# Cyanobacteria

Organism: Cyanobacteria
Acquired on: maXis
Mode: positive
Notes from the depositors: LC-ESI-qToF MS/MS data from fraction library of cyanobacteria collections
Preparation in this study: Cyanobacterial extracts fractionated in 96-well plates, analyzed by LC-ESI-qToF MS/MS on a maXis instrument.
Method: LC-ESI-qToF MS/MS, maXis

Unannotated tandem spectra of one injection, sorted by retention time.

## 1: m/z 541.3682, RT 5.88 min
[140.0500, 5]
[165.8906, 5]
[169.9603, 6]
[199.0555, 33]
[200.0614, 5]
[203.1090, 6]
[251.1878, 7]
[327.1759, 19]
[328.1974, 6]
[397.0902, 7]
[412.2596, 6]
[413.2421, 6]
[433.1140, 5]
[460.3101, 6]
[463.0517, 6]
[490.4692, 5]
[499.0001, 7]
[518.9940, 6]
[538.2902, 6]
[538.3418, 8]
[539.3612, 6]
[541.3700, 100]

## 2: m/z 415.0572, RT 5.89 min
[117.0270, 11]
[117.0708, 22]
[124.9763, 12]
[126.9684, 13]
[140.0527, 29]
[141.0559, 14]
[145.0690, 11]
[147.0747, 10]
[154.0498, 11]
[155.0446, 20]
[183.0386, 20]
[254.9912, 26]
[256.9888, 73]
[257.9930, 16]
[258.9842, 12]
[263.1220, 10]
[375.0940, 10]
[376.0880, 12]
[377.0817, 15]
[412.0684, 28]
[413.0630, 100]
[415.0589, 33]

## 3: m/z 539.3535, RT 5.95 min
[159.1142, 6]
[167.1026, 7]
[195.0916, 7]
[199.0554, 17]
[201.0670, 9]
[220.9304, 6]
[269.8485, 6]
[325.1627, 51]
[326.1650, 12]
[328.1810, 8]
[396.0793, 7]
[407.9467, 6]
[414.2701, 7]
[430.8262, 6]
[455.2339, 6]
[462.9096, 8]
[480.8900, 9]
[486.8089, 6]
[492.8037, 6]
[507.4916, 8]
[508.8241, 6]
[539.3578, 100]

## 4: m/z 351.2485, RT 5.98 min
[122.0962, 7]
[163.1362, 10]
[192.8078, 7]
[214.1731, 7]
[218.1820, 9]
[253.0016, 10]
[254.9915, 7]
[271.1580, 8]
[274.9532, 7]
[278.9082, 8]
[287.0397, 11]
[294.2805, 7]
[297.1280, 9]
[300.9172, 11]
[312.8546, 9]
[313.2877, 14]
[314.1619, 10]
[328.9541, 10]
[329.6945, 8]
[343.1975, 12]
[349.1849, 40]
[351.2492, 100]

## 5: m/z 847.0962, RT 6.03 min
[263.1192, 7]
[285.1036, 19]
[286.1059, 7]
[395.0700, 13]
[396.0742, 5]
[397.0681, 31]
[398.0692, 14]
[399.0676, 12]
[400.0696, 4]
[431.0474, 28]
[432.0522, 13]
[433.0462, 100]
[434.0494, 37]
[435.0421, 81]
[436.0459, 21]
[437.0423, 14]
[438.0409, 6]

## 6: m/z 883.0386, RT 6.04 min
[80.0418, 10]
[101.8565, 10]
[150.1241, 10]
[263.1245, 35]
[325.0428, 100]
[327.0418, 50]
[328.0471, 29]
[343.0487, 16]
[353.0455, 33]
[354.0564, 11]
[355.0478, 12]
[361.0119, 31]
[365.0548, 9]
[435.0149, 12]
[436.0154, 11]
[437.0071, 18]
[441.0022, 9]
[562.2666, 9]
[879.0242, 9]
[880.0529, 10]
[881.0453, 24]
[883.0400, 41]

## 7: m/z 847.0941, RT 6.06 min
[263.1210, 5]
[285.1038, 15]
[286.1045, 7]
[287.1000, 4]
[395.0717, 17]
[396.0749, 7]
[397.0685, 33]
[398.0719, 10]
[399.0672, 10]
[400.0699, 4]
[431.0483, 28]
[432.0511, 10]
[433.0460, 100]
[434.0489, 33]
[435.0436, 82]
[436.0443, 18]
[437.0413, 18]

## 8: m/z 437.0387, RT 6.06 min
[109.1308, 6]
[140.0532, 7]
[175.1075, 5]
[228.0301, 5]
[263.1182, 7]
[285.1013, 33]
[286.1079, 15]
[287.1034, 8]
[322.0741, 5]
[323.0779, 13]
[356.0843, 5]
[371.1646, 9]
[396.0737, 6]
[397.0713, 38]
[398.0730, 26]
[399.0654, 39]
[399.2306, 5]
[400.0678, 9]
[401.0792, 8]
[434.0481, 52]
[435.0421, 100]
[437.0397, 18]

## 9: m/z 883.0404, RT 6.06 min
[206.0095, 11]
[233.9953, 8]
[263.1222, 19]
[264.1250, 14]
[325.0416, 100]
[326.0426, 20]
[327.0442, 47]
[328.0403, 15]
[344.0569, 10]
[345.0568, 13]
[353.0486, 24]
[355.0500, 22]
[363.0140, 12]
[363.0561, 10]
[365.0504, 9]
[435.0081, 12]
[437.0099, 20]
[440.0000, 10]
[457.0205, 10]
[880.0336, 10]
[881.0427, 29]
[883.0416, 21]

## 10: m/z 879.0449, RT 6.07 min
[140.0876, 10]
[249.0002, 9]
[249.0410, 10]
[263.1191, 19]
[264.1232, 12]
[325.0432, 100]
[326.0450, 28]
[327.0433, 61]
[344.0722, 11]
[350.9427, 10]
[353.0508, 17]
[355.0457, 13]
[361.0202, 23]
[363.0663, 8]
[370.2115, 10]
[389.0563, 8]
[433.0291, 11]
[437.0149, 9]
[456.0242, 9]
[471.0382, 10]
[678.1058, 8]
[879.0404, 24]

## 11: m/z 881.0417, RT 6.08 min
[138.0457, 7]
[145.0662, 8]
[232.0035, 12]
[263.1247, 12]
[325.0432, 100]
[326.0474, 16]
[327.0396, 41]
[328.0392, 9]
[343.0528, 14]
[345.0497, 16]
[346.0608, 7]
[353.0462, 16]
[355.0464, 18]
[361.0128, 7]
[363.0790, 8]
[401.0341, 9]
[435.0125, 14]
[437.0047, 23]
[438.0070, 9]
[475.0337, 8]
[879.0368, 12]
[881.0510, 30]

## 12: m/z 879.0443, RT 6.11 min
[140.0476, 15]
[219.0942, 10]
[226.9534, 13]
[263.1219, 23]
[264.1251, 15]
[291.0085, 11]
[292.0109, 11]
[325.0418, 100]
[326.0437, 16]
[327.0402, 52]
[343.0503, 31]
[353.0518, 14]
[354.0546, 21]
[361.0208, 21]
[395.0791, 11]
[399.0325, 11]
[431.0484, 14]
[436.0085, 18]
[437.0088, 20]
[439.0403, 10]
[685.1934, 11]
[879.0478, 18]

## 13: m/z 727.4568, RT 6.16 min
[109.1018, 11]
[169.0612, 12]
[285.0977, 8]
[288.1673, 9]
[300.9312, 8]
[308.2078, 9]
[311.1041, 10]
[319.2554, 9]
[359.1899, 9]
[408.2769, 8]
[425.1817, 8]
[486.3267, 10]
[489.7650, 9]
[493.2065, 8]
[505.1456, 9]
[609.1783, 9]
[612.7547, 9]
[652.3085, 10]
[665.4427, 9]
[683.8612, 8]
[686.7946, 9]
[727.4599, 100]

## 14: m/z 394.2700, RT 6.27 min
[108.0834, 3]
[140.0558, 4]
[142.0426, 2]
[167.0358, 2]
[183.0358, 2]
[205.1592, 3]
[220.9332, 2]
[239.0796, 3]
[239.1504, 3]
[239.2458, 3]
[248.9124, 3]
[257.0763, 3]
[264.1305, 5]
[280.1523, 3]
[309.1692, 3]
[316.9940, 3]
[353.1911, 3]
[370.0049, 3]
[374.1047, 3]
[379.3236, 3]
[385.9810, 3]
[394.2710, 100]

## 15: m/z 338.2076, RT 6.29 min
[150.0244, 7]
[167.0307, 7]
[188.1029, 9]
[219.1179, 7]
[234.2056, 6]
[237.2276, 7]
[244.0630, 6]
[261.0775, 8]
[261.1482, 7]
[285.1344, 7]
[294.1816, 7]
[294.2225, 7]
[294.9399, 8]
[300.1064, 8]
[306.1600, 8]
[307.2440, 10]
[310.9039, 6]
[323.0430, 8]
[336.1987, 12]
[336.2226, 8]
[336.2607, 8]
[338.2085, 100]

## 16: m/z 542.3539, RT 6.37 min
[121.0691, 5]
[198.9888, 4]
[226.9555, 4]
[251.1940, 4]
[288.1569, 6]
[323.2097, 4]
[330.1500, 5]
[332.0585, 4]
[341.1982, 4]
[377.2255, 5]
[409.9229, 4]
[428.8705, 5]
[479.1945, 4]
[481.4883, 5]
[498.2799, 4]
[498.5059, 9]
[504.6800, 5]
[507.8236, 4]
[525.1602, 4]
[529.3745, 9]
[540.3838, 4]
[542.3575, 100]

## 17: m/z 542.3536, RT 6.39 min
[120.9861, 8]
[158.1091, 8]
[177.1162, 9]
[226.9469, 8]
[258.9879, 8]
[302.1196, 8]
[322.0668, 8]
[394.2796, 10]
[408.1396, 8]
[409.8663, 8]
[419.8872, 8]
[451.7964, 7]
[478.2052, 8]
[489.9712, 8]
[498.4994, 20]
[500.4901, 9]
[507.4936, 8]
[508.7162, 10]
[510.0368, 9]
[516.2811, 9]
[539.3185, 11]
[542.3572, 100]

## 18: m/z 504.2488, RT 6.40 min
[129.9916, 35]
[133.0868, 48]
[148.0562, 40]
[150.0998, 29]
[171.0646, 32]
[199.0982, 44]
[211.1226, 31]
[272.8088, 35]
[286.1163, 33]
[291.2325, 34]
[298.1613, 33]
[303.2068, 29]
[311.7042, 30]
[378.8156, 33]
[401.2611, 44]
[430.2355, 33]
[460.2285, 33]
[471.0553, 29]
[485.3471, 60]
[501.2991, 33]
[501.3542, 32]
[504.2442, 100]

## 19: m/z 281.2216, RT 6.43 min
[125.1009, 8]
[133.0869, 9]
[149.0240, 7]
[167.1643, 7]
[168.0714, 8]
[171.1298, 8]
[179.1601, 6]
[205.1248, 6]
[209.1493, 10]
[209.2012, 100]
[210.2048, 15]
[211.2030, 7]
[211.7897, 4]
[219.9848, 9]
[231.0515, 6]
[236.9884, 8]
[279.1636, 6]
[279.1894, 11]
[281.2212, 6]

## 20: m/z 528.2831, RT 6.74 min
[191.1008, 6]
[193.0205, 6]
[217.1834, 6]
[237.1201, 7]
[238.9532, 6]
[271.1414, 7]
[294.1915, 6]
[305.1611, 6]
[324.2134, 5]
[326.9031, 6]
[350.8904, 6]
[361.1194, 6]
[370.7898, 6]
[396.2812, 6]
[397.1692, 7]
[444.0671, 5]
[464.2808, 6]
[519.5014, 8]
[525.2911, 16]
[525.3484, 8]
[526.2185, 5]
[528.2858, 100]

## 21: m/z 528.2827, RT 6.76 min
[133.0868, 4]
[140.0522, 5]
[160.9799, 4]
[226.9374, 3]
[256.9580, 3]
[276.9400, 3]
[289.1271, 3]
[324.9916, 3]
[330.6888, 4]
[344.1159, 4]
[378.7150, 4]
[413.8529, 3]
[416.8382, 3]
[418.2168, 3]
[419.1861, 3]
[467.4984, 3]
[510.7203, 3]
[514.3293, 4]
[525.2761, 4]
[526.2823, 4]
[526.3418, 4]
[528.2860, 100]

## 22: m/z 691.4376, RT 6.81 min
[155.0633, 4]
[199.1039, 6]
[229.0173, 4]
[244.1343, 4]
[257.0634, 4]
[310.0024, 4]
[344.2415, 5]
[359.0989, 5]
[382.4424, 4]
[426.9106, 4]
[448.8233, 4]
[488.9278, 4]
[489.1566, 4]
[536.7025, 5]
[571.1505, 4]
[591.3845, 4]
[599.2659, 7]
[610.9865, 4]
[626.1578, 4]
[688.5002, 4]
[689.5164, 5]
[691.4419, 100]

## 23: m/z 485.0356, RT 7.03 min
[108.0580, 11]
[122.0983, 8]
[139.0192, 11]
[141.0567, 7]
[147.0770, 11]
[155.0631, 18]
[159.0916, 7]
[179.1841, 9]
[232.1387, 7]
[264.0247, 7]
[264.1298, 100]
[265.1310, 13]
[289.1880, 7]
[365.1699, 7]
[374.0993, 45]
[375.1023, 18]
[375.1947, 9]
[376.0968, 32]
[420.9359, 7]
[464.1949, 7]
[483.3343, 13]
[485.0342, 18]

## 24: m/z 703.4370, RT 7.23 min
[139.1119, 6]
[158.9642, 7]
[187.0835, 6]
[191.1065, 6]
[204.1059, 7]
[226.9527, 6]
[263.1236, 5]
[301.1729, 7]
[352.2941, 7]
[355.2327, 6]
[356.3026, 6]
[362.9274, 11]
[413.7887, 6]
[430.9162, 11]
[550.3585, 6]
[566.8216, 6]
[566.9131, 6]
[645.3855, 6]
[649.7338, 6]
[667.2870, 6]
[701.3893, 9]
[703.4421, 100]

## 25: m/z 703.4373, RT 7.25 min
[177.1151, 4]
[179.1071, 4]
[200.0771, 4]
[265.9626, 4]
[288.9247, 4]
[305.0365, 4]
[325.0603, 4]
[341.0516, 4]
[416.8593, 4]
[426.2403, 5]
[429.1348, 5]
[434.9097, 4]
[471.1166, 4]
[538.3277, 4]
[548.8442, 4]
[581.2509, 4]
[625.7008, 5]
[644.1050, 4]
[650.2871, 6]
[663.0270, 4]
[680.0258, 4]
[703.4386, 100]

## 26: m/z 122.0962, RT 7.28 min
[103.9543, 4]
[105.9566, 5]
[106.0622, 4]
[107.0732, 17]
[108.0751, 4]
[122.0983, 100]

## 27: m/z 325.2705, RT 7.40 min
[71.0588, 11]
[107.0841, 6]
[143.1094, 8]
[161.1465, 7]
[169.1903, 6]
[203.1853, 6]
[206.1293, 7]
[224.9001, 7]
[247.1317, 7]
[257.1047, 7]
[267.1708, 7]
[272.2238, 8]
[272.2468, 10]
[282.1542, 10]
[284.2878, 7]
[295.2882, 8]
[303.2898, 7]
[307.0866, 8]
[308.2621, 8]
[322.2667, 7]
[323.2600, 7]
[325.2697, 100]

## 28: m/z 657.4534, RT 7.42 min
[145.1045, 4]
[154.9840, 6]
[173.0906, 6]
[191.1751, 4]
[219.1266, 5]
[226.9464, 4]
[250.1775, 5]
[265.9492, 4]
[325.2787, 4]
[340.9739, 6]
[349.7246, 4]
[403.2291, 4]
[428.2935, 5]
[518.2865, 4]
[542.0366, 5]
[614.2525, 4]
[617.1860, 4]
[622.1602, 4]
[623.2527, 4]
[635.0992, 4]
[655.3712, 4]
[657.4544, 100]

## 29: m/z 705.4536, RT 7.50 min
[122.1005, 4]
[141.0669, 5]
[150.0413, 5]
[204.0914, 5]
[210.1512, 6]
[226.9519, 9]
[227.9609, 4]
[239.1225, 4]
[243.9477, 5]
[253.0647, 4]
[256.1229, 5]
[287.2014, 4]
[362.9306, 6]
[363.2556, 4]
[364.9190, 4]
[430.9155, 6]
[456.2834, 4]
[536.6702, 5]
[630.7529, 5]
[701.4016, 5]
[702.4805, 7]
[705.4550, 100]

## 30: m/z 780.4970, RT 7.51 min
[140.0517, 12]
[145.0972, 9]
[146.8574, 8]
[183.9965, 8]
[185.0092, 9]
[189.0210, 9]
[205.0393, 9]
[217.0867, 8]
[237.1814, 8]
[275.1115, 8]
[364.1704, 8]
[392.2661, 12]
[479.1501, 9]
[531.3398, 16]
[546.8801, 9]
[665.2415, 9]
[713.8324, 8]
[720.7672, 9]
[759.8671, 10]
[761.0635, 9]
[772.3885, 11]
[780.5020, 100]
